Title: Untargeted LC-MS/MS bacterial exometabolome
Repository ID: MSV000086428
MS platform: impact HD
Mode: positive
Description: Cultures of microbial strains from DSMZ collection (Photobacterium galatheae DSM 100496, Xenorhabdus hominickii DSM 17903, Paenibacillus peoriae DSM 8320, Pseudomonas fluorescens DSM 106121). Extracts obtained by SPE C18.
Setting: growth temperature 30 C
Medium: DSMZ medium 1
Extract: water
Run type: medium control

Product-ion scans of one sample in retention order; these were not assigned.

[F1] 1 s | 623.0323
289.926 5
331.939 8
351.947 7
353.943 4
393.961 15
413.966 11
415.964 11
455.980 16
457.975 5
475.987 18
477.984 28
540.003 85
541.006 9
558.016 27
623.032 100

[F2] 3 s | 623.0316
289.926 5
331.940 8
351.948 6
393.961 16
413.968 11
415.963 10
455.980 15
457.975 5
475.989 17
477.984 31
540.003 75
541.006 10
558.013 28
623.032 100

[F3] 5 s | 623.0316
331.941 8
351.947 6
393.961 12
413.968 9
415.965 10
455.980 13
457.977 5
475.986 16
477.984 26
540.002 76
541.005 8
558.014 28
623.032 100

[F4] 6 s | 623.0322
289.926 5
331.942 7
351.949 7
353.943 4
393.960 15
413.967 11
415.964 12
455.981 13
457.979 4
475.988 20
477.984 31
478.984 4
540.003 86
541.004 8
558.015 29
623.032 100

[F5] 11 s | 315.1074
80.996 4
83.013 10
84.033 16
84.980 4
92.999 6
95.015 11
104.990 14
109.020 16
110.029 72
111.014 4
111.032 7
112.981 7
119.021 5
130.049 10
138.020 16
140.035 6
149.026 24
150.068 5
156.041 6
161.039 5
162.073 4
179.051 5
182.015 7
184.034 9
197.066 7
209.065 7
218.124 4
222.064 11
223.048 5
224.080 82
225.081 11
240.052 4
250.060 7
268.074 100
269.077 11
270.081 5

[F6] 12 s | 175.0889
70.014 100
116.029 11
130.060 37
175.089 6

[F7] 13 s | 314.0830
119.965 20
120.964 6
127.051 8
130.013 7
132.949 7
138.016 6
140.032 29
147.080 6
148.929 14
149.957 12
149.980 20
155.050 6
159.968 6
160.001 7
162.018 14
163.998 10
164.897 100
169.068 6
170.071 7
173.981 10
175.973 7
176.994 16
179.062 8
180.876 20
191.013 6
196.852 11
197.065 6
199.964 6
213.983 9
217.979 7
219.059 7
224.946 6
229.958 7
276.092 5

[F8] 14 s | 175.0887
70.014 100
71.017 6
72.029 8
98.016 6
116.030 23
130.060 25
175.090 8

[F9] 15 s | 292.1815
70.013 6
116.030 11
118.046 100
119.049 8
119.963 5
130.060 6
140.032 5
158.059 8
162.018 10
175.089 61
176.037 5
176.092 5
177.980 4

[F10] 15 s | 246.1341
70.014 47
72.031 28
84.032 61
85.035 10
86.050 11
104.950 8
112.043 9
114.026 17
115.046 11
116.030 67
117.032 9
118.046 19
130.012 25
130.048 35
132.037 11
133.027 10
133.981 11
136.991 10
140.035 23
147.078 28
152.038 12
155.049 43
157.065 19
158.061 59
162.017 36
163.996 9
167.050 11
170.048 10
175.089 100
185.065 44
186.091 9
187.078 21
212.975 10
229.105 10
244.117 11
246.135 39

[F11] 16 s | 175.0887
70.013 100
70.999 7
71.017 5
72.029 5
112.045 5
116.030 11
118.046 14
130.060 23
158.060 4
175.089 6

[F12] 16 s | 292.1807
70.014 4
116.030 17
118.046 100
119.050 7
130.060 9
158.060 6
162.017 6
175.089 69
176.037 4
176.091 5

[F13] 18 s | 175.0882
70.014 100
72.030 14
116.030 12
130.060 26
158.059 4
175.089 4

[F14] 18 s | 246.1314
70.014 56
71.017 6
72.030 56
83.996 20
84.033 74
85.036 6
86.049 59
95.015 6
98.016 15
112.009 16
112.045 15
114.025 48
114.063 7
115.046 14
116.030 82
129.064 20
130.012 8
130.051 31
132.065 15
133.025 14
140.036 6
143.083 23
147.042 8
147.079 17
148.025 6
152.037 8
155.048 15
157.064 12
158.060 52
159.064 9
175.088 100
176.094 7
185.066 20
187.078 15
211.094 7
229.106 9

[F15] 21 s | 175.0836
70.014 100
71.017 9
72.031 42
84.033 21
98.931 10
116.031 7
130.029 7
130.057 15
132.007 9

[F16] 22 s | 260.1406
83.997 20
84.033 20
86.049 100
102.012 5
130.012 53
132.065 49
147.042 15
148.027 8

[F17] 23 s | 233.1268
72.030 20
74.009 8
83.998 9
84.032 17
86.049 100
102.011 9
110.031 17
120.026 5
127.048 9
128.012 4
129.065 17
145.056 6
146.024 17
150.934 8
152.036 6
155.051 13
158.060 7
173.060 4
190.060 6
218.056 5

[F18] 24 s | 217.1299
70.014 29
72.030 100
84.033 25
86.049 27
98.931 16
116.031 11
116.946 16
118.046 7
129.066 6
130.028 8
132.008 4
132.065 5
132.922 12
134.959 9
150.934 12
152.975 7
168.947 5

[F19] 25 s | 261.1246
69.019 4
72.030 4
83.997 25
84.033 41
86.049 100
98.931 15
102.012 11
110.030 7
116.946 6
120.042 4
129.064 16
130.013 37
130.050 10
134.959 7
143.083 6
147.043 11
147.079 6
148.026 14
152.971 5
157.103 6

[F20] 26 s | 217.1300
70.015 13
72.030 100
83.997 5
84.033 22
86.049 45
98.931 25
116.030 23
116.946 21
118.045 5
129.065 4
130.048 5
132.064 10
132.922 11
134.961 8
150.935 21
152.975 6
168.949 5
173.953 4

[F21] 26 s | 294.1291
83.997 10
103.011 9
120.041 100
121.044 8
130.012 40
136.040 7
147.042 16

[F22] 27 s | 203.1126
70.014 6
83.998 5
84.033 15
86.049 100
87.052 11
103.010 4
116.030 4
120.042 6
132.065 11
141.068 5
175.089 6

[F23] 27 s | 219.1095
59.990 11
72.030 41
84.033 7
86.049 100
87.053 4
98.931 16
116.946 13
128.069 8
130.027 11
132.008 7
132.064 42
134.960 8
173.099 11

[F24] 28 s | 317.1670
72.030 12
83.997 27
84.033 9
86.049 100
101.028 5
102.011 11
110.030 4
120.041 25
129.065 13
130.012 79
130.049 4
143.083 74
144.087 6
147.042 31
148.026 10
149.025 7
157.101 13
166.055 12
171.082 5
171.120 6
173.098 12
183.084 4
187.043 6

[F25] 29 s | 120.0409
76.989 14
91.008 44
92.011 5
93.024 5
95.005 14
102.004 13
103.011 100
104.015 14
105.002 36
118.025 11
120.041 12

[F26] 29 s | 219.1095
59.991 9
72.030 28
84.033 7
86.049 100
87.051 4
98.931 19
116.946 12
128.068 8
132.065 36
134.960 11
152.973 6
173.099 9

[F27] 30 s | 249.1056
70.015 6
72.030 100
73.034 5
83.998 11
84.033 16
86.048 17
87.052 15
102.012 8
103.011 7
104.010 41
109.983 10
110.029 16
110.056 4
110.987 5
113.066 7
120.042 38
121.043 13
129.065 6
130.012 12
132.995 46
141.066 9
142.070 10
144.087 10
150.024 49
155.084 8
166.054 8
167.060 7
203.092 4

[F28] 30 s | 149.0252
76.988 14
79.005 29
83.997 8
84.033 8
91.009 18
93.024 4
95.004 23
102.003 8
103.011 100
104.015 9
105.002 16
106.001 5
107.007 4

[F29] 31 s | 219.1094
59.991 9
72.030 21
84.033 4
86.049 100
87.052 5
98.931 22
116.946 16
132.065 33
134.960 12
152.973 8
173.098 11

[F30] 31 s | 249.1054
70.014 5
72.030 100
83.997 14
84.033 9
86.049 27
87.053 11
102.013 10
104.010 30
109.981 8
110.028 7
110.986 4
113.066 4
114.070 8
120.041 32
121.045 11
129.063 6
130.013 7
132.995 46
136.038 6
141.066 10
142.070 9
143.082 10
144.085 6
150.024 37
155.086 7
156.067 4
166.053 5
167.060 4

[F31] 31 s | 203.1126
70.014 5
84.033 11
86.049 100
87.053 5
120.041 7
132.064 29

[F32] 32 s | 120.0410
76.990 10
80.986 4
91.009 41
95.004 14
102.003 10
103.011 100
104.012 9
105.002 32
118.024 12
120.042 14

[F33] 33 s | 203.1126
84.033 10
86.049 100
87.051 5
103.011 6
120.040 6
132.064 40

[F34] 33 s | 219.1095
59.990 8
72.030 9
84.034 7
86.049 100
98.931 28
110.029 5
116.946 29
128.071 7
130.027 8
132.007 7
132.065 35
133.068 6
134.959 15
152.973 9
158.028 5
173.097 8

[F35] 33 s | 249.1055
72.030 100
73.034 6
83.995 9
84.032 9
86.049 46
87.053 15
87.993 4
102.012 7
103.011 5
104.010 31
105.013 4
109.982 10
110.029 9
113.066 10
114.069 7
120.041 22
121.046 8
129.065 4
130.011 7
132.063 5
132.994 42
139.015 6
141.068 8
142.071 6
143.084 8
150.024 31
155.086 5
166.055 8
167.058 5
201.097 5

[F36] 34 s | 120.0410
76.990 10
80.986 6
91.008 55
92.014 6
93.015 8
95.005 13
102.004 5
103.011 100
104.016 10
105.001 15
118.025 12
120.042 14

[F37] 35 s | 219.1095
59.990 10
70.014 7
86.049 100
87.054 5
98.931 61
107.006 5
110.029 11
116.945 33
130.027 18
132.009 9
132.065 40
134.960 24
152.973 23
158.028 15
173.098 12

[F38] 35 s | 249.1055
72.030 100
73.973 5
83.996 14
84.033 20
84.992 5
86.049 47
87.053 8
87.993 7
102.012 6
104.010 47
109.982 10
110.029 10
110.054 7
112.045 4
113.067 8
120.041 20
129.064 8
130.013 6
130.050 6
132.068 9
132.994 36
136.039 8
138.018 6
141.066 13
142.071 6
143.083 9
144.085 7
150.024 34
151.029 4
153.031 4
155.084 8
156.070 7
158.067 6
166.054 13
167.059 5

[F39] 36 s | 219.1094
59.991 8
72.031 8
84.033 7
86.049 100
98.931 79
103.012 5
107.007 12
110.029 7
116.029 5
116.945 41
120.041 12
128.068 5
130.027 17
132.007 11
132.064 37
134.959 39
150.934 8
152.973 19
157.041 6
158.027 16
173.098 7

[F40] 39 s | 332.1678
74.010 6
83.997 21
84.034 7
86.049 100
87.053 8
101.026 9
102.012 11
104.990 7
110.028 4
120.027 6
120.039 5
127.048 9
129.028 5
129.065 9
130.012 11
130.049 5
142.087 12
143.083 8
148.026 13
149.026 24
155.048 11
156.050 4
157.101 43
158.105 5
166.056 5
169.101 4
175.041 4
185.062 5
185.099 7
187.116 47
197.101 11
200.076 16
201.061 21
215.114 16
245.065 6
289.058 5
